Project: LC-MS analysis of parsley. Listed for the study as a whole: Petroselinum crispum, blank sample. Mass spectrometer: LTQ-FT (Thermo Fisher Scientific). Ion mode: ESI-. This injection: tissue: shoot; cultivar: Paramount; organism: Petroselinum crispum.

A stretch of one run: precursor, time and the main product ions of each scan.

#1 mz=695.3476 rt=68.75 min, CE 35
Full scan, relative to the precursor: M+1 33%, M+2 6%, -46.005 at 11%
379.0480 <4>, 397.0918 <7>, 398.2579 <5>, 522.1130 <6>, 562.3676 <6>, 587.3403 <7>,
650.0740 <8>, 651.3411 <100>, 652.8967 <7>, 679.4390 <5>

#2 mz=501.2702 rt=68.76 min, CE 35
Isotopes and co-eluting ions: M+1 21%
207.0870 <100>, 229.1700 <20>, 247.1913 <38>, 413.3495 <32>, 416.8871 <9>, 437.2927 <34>,
455.0919 <70>, 457.0107 <26>, 463.2214 <22>, 483.2059 <11>

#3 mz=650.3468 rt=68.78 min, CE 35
253.1379 <3>, 397.2302 <24>, 398.2040 <29>, 415.2427 <17>, 416.3777 <14>, 604.4002 <5>,
605.2099 <4>, 606.3490 <100>, 614.3051 <2>, 631.7844 <5>

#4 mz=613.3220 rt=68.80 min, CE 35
317.0491 <8>, 447.3827 <4>, 465.3163 <3>, 543.1495 <3>, 544.7922 <4>, 565.2173 <3>,
569.2439 <18>, 581.4817 <10>, 595.4467 <100>, 597.5076 <3>

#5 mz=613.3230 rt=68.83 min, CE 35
253.2129 <5>, 317.2631 <6>, 377.4172 <6>, 447.0455 <5>, 525.4117 <5>, 567.1111 <9>,
568.3308 <7>, 569.5387 <17>, 594.9013 <10>, 595.5605 <100>

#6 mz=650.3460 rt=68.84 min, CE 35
272.3412 <6>, 397.1836 <50>, 398.1184 <28>, 415.2235 <17>, 416.3325 <17>, 604.1241 <16>,
606.3486 <100>, 614.3855 <5>, 631.2821 <6>, 632.2344 <5>

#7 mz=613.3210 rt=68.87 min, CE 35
211.1725 <5>, 294.8958 <2>, 401.1257 <3>, 447.3817 <7>, 551.1373 <9>, 557.3856 <2>,
567.0862 <3>, 569.4239 <4>, 577.3594 <3>, 595.4493 <100>

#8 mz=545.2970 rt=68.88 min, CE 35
269.2247 <60>, 313.3313 <19>, 426.9550 <20>, 449.3055 <16>, 481.2975 <100>, 482.2322 <23>,
499.1674 <81>, 505.3779 <26>, 527.1525 <60>, 528.0696 <38>

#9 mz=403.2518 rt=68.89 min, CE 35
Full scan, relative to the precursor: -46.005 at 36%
247.1505 <11>, 271.2263 <6>, 275.0694 <6>, 313.0974 <6>, 338.6934 <11>, 339.3869 <60>,
343.3065 <11>, 357.1396 <100>, 359.2977 <8>, 385.3010 <29>

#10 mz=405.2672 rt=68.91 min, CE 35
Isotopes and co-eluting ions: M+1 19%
301.1116 <5>, 341.4170 <22>, 343.0258 <3>, 345.2015 <5>, 359.2201 <100>, 361.2671 <4>,
373.0042 <7>, 387.3072 <8>

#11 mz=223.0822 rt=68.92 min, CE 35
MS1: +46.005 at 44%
163.1019 <100>, 179.0265 <3>, 181.1956 <3>, 205.2008 <6>

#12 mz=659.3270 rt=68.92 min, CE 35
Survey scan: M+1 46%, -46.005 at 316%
368.8345 <54>, 536.2225 <34>, 557.7951 <43>, 565.4502 <46>, 583.4862 <61>, 623.6490 <49>,
627.4118 <100>, 637.4360 <63>, 638.5323 <32>, 650.9660 <32>

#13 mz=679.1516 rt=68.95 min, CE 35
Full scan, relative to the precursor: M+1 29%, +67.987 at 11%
593.3030 <3>, 616.7632 <2>, 618.4312 <2>, 629.5197 <2>, 635.2142 <100>, 647.5162 <2>,
661.1953 <3>

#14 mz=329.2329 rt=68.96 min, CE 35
171.1118 <26>, 199.1106 <9>, 201.0949 <22>, 211.2638 <12>, 229.2303 <9>, 275.2077 <18>,
285.2128 <10>, 293.2993 <37>, 309.3870 <13>, 311.3164 <100>

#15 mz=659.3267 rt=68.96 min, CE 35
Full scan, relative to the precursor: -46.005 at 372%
497.2533 <54>, 536.3929 <54>, 587.3528 <60>, 597.3130 <71>, 612.8678 <81>, 613.7557 <49>,
615.1005 <100>, 640.9231 <67>, 641.6442 <52>, 642.3828 <47>

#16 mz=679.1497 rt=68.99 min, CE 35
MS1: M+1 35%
275.1219 <3>, 333.1998 <3>, 340.2364 <3>, 451.1495 <3>, 521.6071 <2>, 633.3425 <7>,
634.5932 <5>, 635.3340 <100>, 661.3453 <3>

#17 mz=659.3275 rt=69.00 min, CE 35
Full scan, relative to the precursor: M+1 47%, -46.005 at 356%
355.3448 <34>, 496.1417 <31>, 497.0602 <29>, 563.4175 <31>, 583.4097 <54>, 603.4423 <49>,
613.0150 <54>, 615.2556 <100>, 627.3637 <85>, 641.4871 <38>

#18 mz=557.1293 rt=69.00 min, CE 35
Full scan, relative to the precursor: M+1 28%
258.3192 <5>, 275.0639 <3>, 373.2059 <4>, 472.2611 <4>, 511.3224 <4>, 512.0854 <5>,
513.5461 <6>, 514.3221 <100>, 522.3901 <5>, 540.0117 <7>

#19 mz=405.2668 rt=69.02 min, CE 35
333.2923 <3>, 341.3366 <34>, 345.0628 <4>, 349.2507 <3>, 359.1849 <100>, 361.3305 <2>,
370.0539 <3>, 375.4140 <2>, 387.0449 <5>

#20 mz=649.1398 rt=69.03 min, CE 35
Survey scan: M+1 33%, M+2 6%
397.3141 <4>, 412.1455 <4>, 587.4006 <3>, 595.2767 <3>, 602.4304 <5>, 603.1260 <3>,
605.2397 <100>, 605.8534 <3>, 613.3932 <6>, 631.2241 <7>

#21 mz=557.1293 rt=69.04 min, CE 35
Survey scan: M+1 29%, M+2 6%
337.3099 <2>, 472.1589 <8>, 514.1051 <100>, 525.6879 <2>, 540.4986 <2>

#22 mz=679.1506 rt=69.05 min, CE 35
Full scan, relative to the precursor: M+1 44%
632.6009 <3>, 635.3243 <100>

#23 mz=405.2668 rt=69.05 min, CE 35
301.1769 <3>, 318.3214 <2>, 341.3715 <22>, 359.2430 <100>, 361.2024 <2>, 361.8626 <3>,
387.2015 <9>, 390.0559 <3>

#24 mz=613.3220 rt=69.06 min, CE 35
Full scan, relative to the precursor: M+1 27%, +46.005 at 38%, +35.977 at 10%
341.3365 <5>, 349.3659 <7>, 359.3931 <5>, 419.9866 <4>, 511.9781 <7>, 568.2582 <6>,
570.5441 <14>, 590.7441 <10>, 595.3654 <56>, 596.3577 <100>

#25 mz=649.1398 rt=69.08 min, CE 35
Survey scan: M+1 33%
397.0516 <3>, 595.3643 <10>, 596.0441 <3>, 605.2563 <100>, 613.3016 <5>, 631.1799 <6>

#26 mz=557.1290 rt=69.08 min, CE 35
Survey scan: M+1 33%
454.3010 <2>, 472.1320 <5>, 512.4645 <3>, 514.1848 <100>, 521.3746 <2>, 525.5849 <2>,
539.7346 <4>, 540.4134 <6>

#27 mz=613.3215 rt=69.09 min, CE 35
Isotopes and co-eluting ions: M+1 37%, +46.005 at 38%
210.9471 <4>, 225.0995 <4>, 378.3791 <3>, 463.2282 <4>, 530.9156 <3>, 559.7692 <4>,
568.1818 <5>, 580.4283 <2>, 595.4819 <47>, 596.4189 <100>

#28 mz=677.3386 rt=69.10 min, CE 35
391.2348 <29>, 483.3651 <30>, 577.2330 <26>, 593.1723 <47>, 612.9614 <24>, 633.3856 <48>,
635.4155 <22>, 641.3225 <27>, 645.3448 <100>, 659.3893 <53>

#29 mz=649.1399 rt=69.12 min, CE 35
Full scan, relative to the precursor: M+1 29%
359.2867 <2>, 485.3220 <4>, 588.2196 <4>, 595.4178 <10>, 603.2197 <5>, 605.3102 <100>,
612.7624 <6>, 613.4106 <8>, 630.2042 <4>

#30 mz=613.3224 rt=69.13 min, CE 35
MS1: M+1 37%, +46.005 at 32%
183.1285 <7>, 359.9790 <8>, 369.6776 <5>, 419.7519 <5>, 429.2168 <5>, 447.1970 <6>,
569.4047 <13>, 570.3303 <10>, 595.3764 <94>, 596.3707 <100>

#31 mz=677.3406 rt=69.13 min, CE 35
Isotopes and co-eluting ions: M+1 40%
403.3624 <21>, 570.0755 <44>, 573.5555 <18>, 601.0649 <29>, 613.1714 <34>, 631.0767 <71>,
633.0639 <70>, 641.5303 <100>, 659.4262 <56>, 661.2318 <38>

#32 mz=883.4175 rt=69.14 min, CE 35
343.3814 <38>, 483.3045 <100>, 514.4921 <36>, 707.4390 <55>, 741.3442 <36>, 765.8596 <36>,
798.5105 <98>, 836.0934 <36>, 839.3589 <96>, 865.4780 <77>

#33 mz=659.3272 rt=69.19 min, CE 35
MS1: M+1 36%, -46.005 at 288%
259.1068 <52>, 400.2212 <64>, 528.0206 <61>, 576.0958 <32>, 580.1057 <77>, 610.3998 <36>,
613.9413 <92>, 642.0690 <76>, 643.0368 <100>, 657.1596 <90>

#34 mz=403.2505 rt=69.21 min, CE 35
309.2451 <8>, 319.2393 <9>, 336.7614 <7>, 339.2823 <100>, 356.8076 <15>, 359.0941 <12>,
367.2785 <9>, 383.0109 <10>, 385.2846 <37>, 387.7798 <13>

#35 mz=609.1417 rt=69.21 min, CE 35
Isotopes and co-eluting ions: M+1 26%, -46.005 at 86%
447.3164 <36>, 458.1205 <25>, 475.1035 <27>, 522.3851 <26>, 563.5052 <23>, 565.4853 <100>,
572.5112 <27>, 577.2269 <28>, 590.4340 <30>, 594.2985 <44>

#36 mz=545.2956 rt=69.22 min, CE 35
207.0355 <51>, 373.3079 <72>, 386.9839 <73>, 467.2762 <39>, 469.5146 <55>, 481.0587 <68>,
499.0427 <57>, 501.3660 <100>, 515.4758 <79>, 527.0103 <80>

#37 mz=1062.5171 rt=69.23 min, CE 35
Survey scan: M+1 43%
308.0685 <100>, 430.4994 <11>, 501.2416 <17>, 741.9938 <27>, 817.2607 <28>, 871.7632 <13>,
939.1129 <10>, 1000.4172 <71>, 1016.2441 <25>, 1044.3744 <96>

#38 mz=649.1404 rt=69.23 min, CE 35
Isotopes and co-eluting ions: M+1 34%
483.1052 <28>, 589.5544 <65>, 591.4870 <28>, 595.6152 <53>, 596.5128 <51>, 605.3290 <31>,
607.2674 <100>, 613.2574 <27>, 614.5355 <24>, 615.4005 <25>

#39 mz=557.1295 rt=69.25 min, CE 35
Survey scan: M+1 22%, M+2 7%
349.1779 <3>, 513.2609 <100>, 539.3264 <3>, 547.7798 <2>

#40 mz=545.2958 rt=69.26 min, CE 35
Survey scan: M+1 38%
323.2897 <29>, 367.3528 <30>, 399.4412 <63>, 469.2254 <41>, 481.2100 <100>, 499.0815 <79>,
501.3000 <30>, 503.2054 <33>, 524.4313 <67>, 526.9070 <66>

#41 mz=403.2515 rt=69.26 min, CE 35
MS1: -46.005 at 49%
303.0564 <8>, 306.7213 <7>, 311.0638 <8>, 331.2298 <10>, 339.1751 <100>, 357.1232 <94>,
358.7650 <20>, 361.2277 <15>, 371.2807 <9>, 385.2313 <73>

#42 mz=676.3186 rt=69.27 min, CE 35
439.4729 <49>, 454.4122 <29>, 471.2732 <74>, 544.4069 <30>, 588.3217 <74>, 592.1265 <51>,
600.2756 <77>, 630.1589 <37>, 653.8855 <100>, 658.3163 <89>

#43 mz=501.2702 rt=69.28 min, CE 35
207.1177 <100>, 293.3058 <10>, 369.1584 <9>, 419.2973 <16>, 427.8469 <9>, 437.3214 <18>,
443.4245 <18>, 455.0531 <44>, 457.2627 <9>, 483.3694 <28>

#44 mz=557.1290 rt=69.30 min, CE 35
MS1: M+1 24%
471.1108 <3>, 513.1297 <100>, 538.9503 <2>

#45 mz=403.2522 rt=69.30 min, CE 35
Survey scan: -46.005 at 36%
299.0518 <4>, 331.0445 <6>, 339.3331 <59>, 343.0974 <4>, 357.2104 <100>, 359.0075 <8>,
367.3601 <15>, 371.3688 <10>, 385.3020 <17>, 386.7960 <6>

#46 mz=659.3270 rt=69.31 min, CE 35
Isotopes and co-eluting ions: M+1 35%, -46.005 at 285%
313.9927 <43>, 520.1832 <48>, 526.3421 <35>, 614.3555 <75>, 616.5208 <100>, 617.7867 <38>,
618.7998 <56>, 624.5798 <64>, 628.2688 <46>, 642.4035 <92>

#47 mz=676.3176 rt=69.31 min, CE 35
439.3359 <100>, 440.2500 <78>, 471.3231 <64>, 595.5277 <68>, 600.4628 <56>, 617.0240 <44>,
632.3467 <54>, 644.1223 <48>, 653.3734 <56>, 654.2071 <41>

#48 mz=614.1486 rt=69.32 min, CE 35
211.1660 <3>, 296.1732 <2>, 359.3585 <6>, 377.3671 <3>, 429.3987 <2>, 447.0793 <4>,
569.5829 <8>, 595.3838 <100>, 596.3999 <23>

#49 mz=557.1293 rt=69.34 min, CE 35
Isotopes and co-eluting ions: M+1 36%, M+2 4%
471.0789 <5>, 513.1884 <100>, 539.2013 <4>

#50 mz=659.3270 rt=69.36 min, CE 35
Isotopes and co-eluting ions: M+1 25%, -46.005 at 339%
572.2161 <54>, 576.1625 <48>, 592.4833 <29>, 613.8093 <58>, 614.4412 <97>, 624.4778 <59>,
628.1812 <90>, 642.3417 <100>, 643.1262 <24>, 644.5480 <30>

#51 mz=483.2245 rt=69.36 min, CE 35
180.1460 <7>, 246.2514 <30>, 275.2936 <8>, 283.2959 <3>, 339.1322 <3>, 378.3406 <4>,
437.2363 <5>, 439.3429 <100>, 455.4030 <3>, 465.3264 <10>

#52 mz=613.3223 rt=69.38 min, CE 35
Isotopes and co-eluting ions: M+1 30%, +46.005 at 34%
183.0752 <2>, 211.2322 <6>, 359.3901 <3>, 447.2670 <4>, 567.2909 <2>, 569.3381 <4>,
595.4431 <100>

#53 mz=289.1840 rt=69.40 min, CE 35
245.1980 <4>, 271.2246 <100>, 273.1575 <3>

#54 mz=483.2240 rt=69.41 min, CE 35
180.1178 <6>, 246.2349 <16>, 255.2272 <12>, 269.2182 <4>, 275.2444 <8>, 395.2657 <4>,
437.2443 <9>, 439.4255 <100>, 464.2767 <4>, 465.3199 <10>

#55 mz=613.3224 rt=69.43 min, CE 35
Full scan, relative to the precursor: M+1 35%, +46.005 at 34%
211.1629 <3>, 243.1089 <2>, 359.3128 <5>, 377.4135 <3>, 419.2612 <2>, 569.4473 <5>,
595.3785 <100>

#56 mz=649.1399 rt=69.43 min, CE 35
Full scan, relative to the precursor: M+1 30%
584.2688 <9>, 595.3849 <91>, 596.5206 <27>, 604.4525 <16>, 606.2761 <100>, 613.3282 <53>,
614.1774 <14>, 631.1298 <22>, 632.2051 <24>, 634.8253 <16>

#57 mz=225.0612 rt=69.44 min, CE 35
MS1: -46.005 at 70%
124.8838 <2>, 164.9906 <4>, 178.9782 <44>, 181.1003 <12>, 182.9519 <3>, 204.9720 <3>,
206.9872 <100>, 208.9751 <7>

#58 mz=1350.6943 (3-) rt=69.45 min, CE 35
1174.7236 <100>, 1304.4845 <56>, 1332.4846 <35>

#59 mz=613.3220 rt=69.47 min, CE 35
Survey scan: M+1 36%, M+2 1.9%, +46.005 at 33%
211.1939 <5>, 401.1606 <2>, 429.3724 <2>, 447.1821 <5>, 567.5198 <4>, 569.3250 <7>,
595.4371 <100>

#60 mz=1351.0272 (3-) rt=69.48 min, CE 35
824.7588 <28>, 907.7375 <100>
